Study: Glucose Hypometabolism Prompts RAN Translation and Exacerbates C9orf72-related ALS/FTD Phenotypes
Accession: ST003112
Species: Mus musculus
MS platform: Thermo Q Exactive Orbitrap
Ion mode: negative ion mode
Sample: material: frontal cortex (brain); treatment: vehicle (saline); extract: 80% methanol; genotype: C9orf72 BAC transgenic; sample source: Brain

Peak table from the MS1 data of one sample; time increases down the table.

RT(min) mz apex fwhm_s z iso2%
5.84 148.061 1.7e4 21 - -
5.86 127.040 7.2e4 53 - -
5.86 518.144 2.8e4 18 - -
5.86 134.895 2.0e4 30 - -
5.88 347.047 6.5e4 18 - -
5.88 362.987 4.8e4 10 - -
5.90 194.906 1.6e5 19 - -
5.90 341.039 6.2e4 17 - -
5.90 149.944 3.7e4 51 - -
5.90 483.054 2.6e4 16 - -
5.90 301.021 2.6e4 17 - -
5.90 139.040 2.4e4 75 - -
5.90 423.043 2.3e4 21 - -
5.90 435.089 2.2e4 14 - -
5.90 103.957 1.9e4 46 - -
5.90 185.154 1.8e4 63 - -
5.90 489.072 1.7e4 17 - -
5.92 591.116 6.3e4 12 - -
5.92 174.829 5.6e4 14 - -
5.92 385.086 3.9e4 16 - -
5.92 242.960 3.6e4 12 - -
5.92 531.096 2.8e4 13 - -
5.92 425.013 2.7e4 19 - -
5.92 145.087 2.0e4 22 - -
5.95 407.068 1.6e5 18 1 -
5.95 200.056 1.1e5 14 - -
5.95 152.035 7.1e4 34 - -
5.95 360.998 6.9e4 13 - -
5.95 147.066 4.7e4 17 - -
5.95 454.150 3.5e4 14 - -
5.95 289.067 3.2e4 14 - -
5.95 401.051 3.1e4 17 - -
5.95 385.073 3.0e4 13 - -
5.95 119.030 2.6e4 29 - -
5.95 525.087 2.2e4 12 - -
5.97 168.836 2.1e5 14 - -
5.97 116.928 1.6e5 17 - -
5.97 494.121 1.3e5 10 - -
5.97 244.059 1.0e5 12 - -
5.97 509.113 9.8e4 13 1 -
5.97 342.987 5.3e4 12 - -
5.97 429.050 4.4e4 19 - -
5.97 269.059 3.2e4 13 - -
5.97 176.826 2.4e4 13 - -
5.97 187.109 2.3e4 21 - -
5.97 607.090 2.2e4 10 - -
5.97 117.929 2.0e4 14 - -
5.97 138.031 2.0e4 59 - -
5.97 244.965 1.9e4 105 - -
5.97 280.036 1.9e4 12 - -
5.97 689.087 1.8e4 8 - -
5.97 536.153 1.7e4 18 - -
5.97 363.021 1.7e4 18 - -
5.99 343.095 2.8e4 9 - -
5.99 195.906 2.6e4 18 - -
5.99 673.120 2.5e4 9 - -
5.99 413.168 2.4e4 13 - -
5.99 372.104 2.3e4 13 - -
5.99 197.852 1.9e4 16 - -
5.99 164.986 1.7e4 24 - -
6.03 190.965 2.3e4 12 - -
6.05 378.061 7.2e4 9 - -
6.05 195.087 4.3e4 14 - -
6.05 132.868 2.3e4 13 - -
6.08 114.936 1.3e5 63 - -
6.10 133.992 2.2e5 14 - -
6.10 305.099 3.9e4 13 - -
6.12 125.900 7.1e4 23 - -
6.12 245.077 6.2e4 14 - -
6.12 483.086 3.9e4 10 - -
6.12 119.030 3.2e4 18 - -
6.12 141.011 2.6e4 43 - -
6.12 128.030 2.2e4 23 - -
6.12 190.077 2.2e4 9 - -
6.14 191.073 6.9e4 10 - -
6.14 401.082 4.3e4 12 - -
6.14 135.024 4.3e4 13 - -
6.16 379.100 2.6e5 13 1 -
6.18 152.986 7.2e4 13 - -
6.18 194.987 2.4e4 18 - -
6.20 220.009 1.2e5 14 - -
6.20 135.025 9.7e4 9 - -
6.20 125.900 7.1e4 11 - -
6.20 134.990 7.1e4 6 - -
6.20 346.119 3.8e4 17 - -
6.20 402.128 1.9e4 18 - -
6.20 351.010 1.8e4 10 - -
6.23 457.058 6.7e4 17 - -
6.23 533.075 5.0e4 13 - -
6.23 451.040 3.7e4 15 - -
6.23 369.037 2.8e4 13 - -
6.23 329.085 2.6e4 14 - -
6.23 145.025 2.5e4 19 - -
6.23 198.027 2.0e4 11 - -
6.23 473.032 2.0e4 14 - -
6.23 223.964 1.9e4 9 - -
6.23 609.061 1.8e4 9 - -
6.25 136.028 2.6e5 15 1 -
6.25 171.008 1.5e5 14 - -
6.25 271.070 1.2e5 10 1 -
6.25 192.990 6.4e4 18 - -
6.25 173.005 5.3e4 14 - -
6.25 195.052 2.0e4 13 - -
6.27 191.082 1.9e5 13 1 -
6.27 391.030 4.5e4 13 - -
6.27 451.072 3.7e4 11 - -
6.27 233.008 3.6e4 18 - -
6.27 294.048 2.7e4 13 - -
6.27 277.043 2.4e4 17 - -
6.27 168.030 2.4e4 152 - -
6.29 135.035 1.0e5 15 - -
6.29 309.025 9.2e4 13 - -
6.29 199.097 2.0e4 115 - -
6.29 315.034 1.9e4 8 - -
6.31 135.074 6.8e4 11 - -
6.31 397.036 5.7e4 15 - -
6.31 359.046 3.4e4 18 - -
6.31 428.122 2.0e4 18 - -
6.31 412.970 1.9e4 9 - -
6.31 119.070 1.8e4 18 - -
6.33 157.013 5.6e4 22 - -
6.33 533.044 2.3e4 15 - -
6.33 92.025 2.2e4 19 - -
6.33 198.954 2.1e4 31 - -
6.33 115.051 1.8e4 153 - -
6.33 309.047 1.7e4 13 - -
6.35 299.037 2.4e5 22 1 -
6.35 212.002 6.7e4 14 - -
6.35 375.023 4.4e4 19 - -
6.35 276.931 4.1e4 40 - -
6.35 315.011 3.4e4 21 - -
6.35 134.895 2.0e4 12 - -
6.37 96.970 2.0e5 22 - -
6.37 321.019 9.9e4 23 - -
6.37 98.967 6.5e4 22 - -
6.37 258.921 3.3e4 35 - -
6.37 336.993 2.4e4 22 - -
6.37 239.016 2.3e4 21 - -
6.37 336.898 2.2e4 30 - -
6.40 148.906 9.4e4 8 - -
6.40 132.868 2.9e4 15 - -
6.40 403.022 2.2e4 8 - -
6.42 170.833 9.6e4 11 - -
6.42 168.836 5.9e4 11 - -
6.42 174.829 1.9e4 8 - -
6.44 146.908 2.2e5 20 - -
6.44 172.830 5.2e4 11 - -
6.44 134.865 2.0e4 11 - -
6.44 119.046 1.7e4 16 - -
6.46 204.970 2.8e4 30 - -
6.51 246.981 4.3e4 31 - -
6.51 340.924 4.0e4 32 - -
6.51 381.009 2.3e4 34 - -
6.53 148.906 9.5e4 12 - -
6.53 193.072 4.1e4 15 - -
6.55 164.064 2.5e4 12 - -
6.55 322.092 2.4e4 11 - -
6.55 229.048 2.2e4 12 - -
6.58 181.009 6.7e4 32 - -
6.58 172.098 2.2e4 32 - -
6.60 147.045 9.9e4 12 - -
6.60 351.132 7.2e4 10 1 -
6.60 162.023 5.6e4 13 - -
6.60 187.109 4.0e4 12 - -
6.60 128.942 3.0e4 13 - -
6.60 338.088 1.9e4 14 - -
6.62 158.046 9.6e4 14 - -
6.62 119.038 5.4e4 21 - -
6.62 159.030 3.8e4 22 - -
6.62 249.049 2.2e4 10 - -
6.62 328.078 2.2e4 10 - -
6.62 195.087 2.0e4 10 - -
6.64 246.074 2.2e5 14 1 -
6.64 135.066 4.1e4 13 - -
6.64 260.059 3.4e4 14 - -
6.64 119.001 2.0e4 17 - -
6.64 222.030 1.8e4 10 - -
6.64 322.061 1.7e4 14 - -
6.66 223.020 9.9e4 34 - -
6.66 338.037 5.6e4 15 - -
6.66 164.065 4.0e4 14 - -
6.66 141.021 2.3e4 33 - -
6.66 204.064 2.1e4 18 - -
6.66 143.991 1.8e4 29 - -
6.66 116.043 1.8e4 78 - -
6.68 305.023 3.7e4 32 - -
6.68 141.011 2.7e4 5 - -
6.68 133.052 2.1e4 65 - -
6.68 256.996 1.8e4 29 - -
6.70 125.900 4.7e4 19 - -
6.70 252.088 2.0e4 11 - -
6.70 237.008 1.9e4 40 - -
6.73 142.996 3.2e4 34 - -
6.73 119.000 2.2e4 73 - -
6.73 180.030 1.8e4 57 - -
6.73 262.955 1.7e4 29 - -
6.75 119.030 3.2e4 29 - -
6.75 317.148 2.2e4 9 - -
6.75 208.061 2.0e4 14 - -
6.77 158.118 1.7e5 11 1 -
